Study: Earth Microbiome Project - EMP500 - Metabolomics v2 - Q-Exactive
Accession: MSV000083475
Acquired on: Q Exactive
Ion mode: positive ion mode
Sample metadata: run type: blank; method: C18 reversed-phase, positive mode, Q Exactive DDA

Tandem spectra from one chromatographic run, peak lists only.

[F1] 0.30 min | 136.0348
63.026 3
75.936 7
76.933 9
78.997 4
84.960 4
91.054 5
95.898 4
97.008 10
99.003 14
104.008 4
113.019 37
117.960 9
122.019 100
136.035 28

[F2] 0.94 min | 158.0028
55.935 7
56.965 5
57.060 5
74.938 6
78.997 12
97.007 33
106.992 51
115.047 10
117.959 7
125.002 100
128.951 15
135.946 9
146.962 8

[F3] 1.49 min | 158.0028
52.051 5
55.935 9
78.997 15
90.977 10
97.007 43
106.992 70
115.964 9
125.002 100
128.951 15
129.923 7

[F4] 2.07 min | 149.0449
65.039 5
68.007 4
91.058 7
93.070 5
105.033 100
109.968 4
121.029 10
122.019 9
131.086 5
149.045 20

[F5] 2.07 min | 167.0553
56.965 3
84.960 100
102.970 15
107.086 5
120.081 5
124.087 6
125.986 3
143.997 4
149.096 3
167.056 11

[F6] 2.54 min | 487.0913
54.946 5
55.055 11
67.055 7
69.070 15
81.070 15
83.086 11
95.085 7
97.101 5
104.968 18
122.979 9
448.875 6
469.306 14
487.092 100

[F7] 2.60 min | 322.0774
281.051 12
283.030 12
299.061 100
300.062 11

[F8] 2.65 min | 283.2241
52.347 6
52.709 6
53.378 5
71.529 6
103.994 7
133.068 7
283.225 100

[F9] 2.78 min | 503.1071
73.047 11
91.057 28
92.057 8
95.999 5
126.926 6
142.026 6
149.045 25
167.055 64
221.086 7
239.094 9
264.080 6
281.051 15
283.031 10
299.062 100
300.063 18
344.978 18
359.027 8
368.883 6
415.035 9
415.452 7

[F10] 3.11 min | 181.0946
57.935 5
98.961 7
108.140 4
113.964 6
116.972 100
123.045 4
128.948 4
139.988 32
161.120 5
181.095 11

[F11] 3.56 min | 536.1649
73.047 13
91.057 19
149.045 20
167.055 40
221.084 3
223.064 4
225.043 5
239.096 8
281.051 14
283.030 4
299.062 100
300.063 11
344.977 12
359.029 6
415.036 8

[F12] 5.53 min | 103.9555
60.081 4
62.930 100

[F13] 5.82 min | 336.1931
64.978 56
82.018 3
90.977 4
124.087 4
200.953 6
230.140 4
336.193 100

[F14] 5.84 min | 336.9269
64.978 100
107.060 4
200.952 14

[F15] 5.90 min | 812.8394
64.978 50
90.977 11
158.964 8
192.963 6
200.952 100
226.952 16
308.846 7
336.926 23
404.915 10

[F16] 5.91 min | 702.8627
90.977 61
158.964 65
226.952 100
294.939 5
334.104 4
362.926 10
653.113 3

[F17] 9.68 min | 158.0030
55.935 8
78.997 11
88.968 6
97.008 31
106.992 52
115.964 9
116.962 9
125.003 100
128.950 7
135.945 7
140.015 6
146.961 7

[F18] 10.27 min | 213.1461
59.014 3
121.957 4
123.846 4
131.930 14
145.996 4
149.940 19
199.061 4
213.146 100

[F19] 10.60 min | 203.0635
53.946 3
93.035 4
99.871 4
111.968 33
112.967 6
129.979 15
144.044 4
203.063 100

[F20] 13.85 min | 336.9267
64.978 100
124.087 3
200.952 12

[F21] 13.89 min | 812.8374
59.038 5
64.978 42
65.063 5
70.007 5
90.976 9
136.118 7
158.964 13
200.952 100
226.952 10
336.926 22
655.691 6
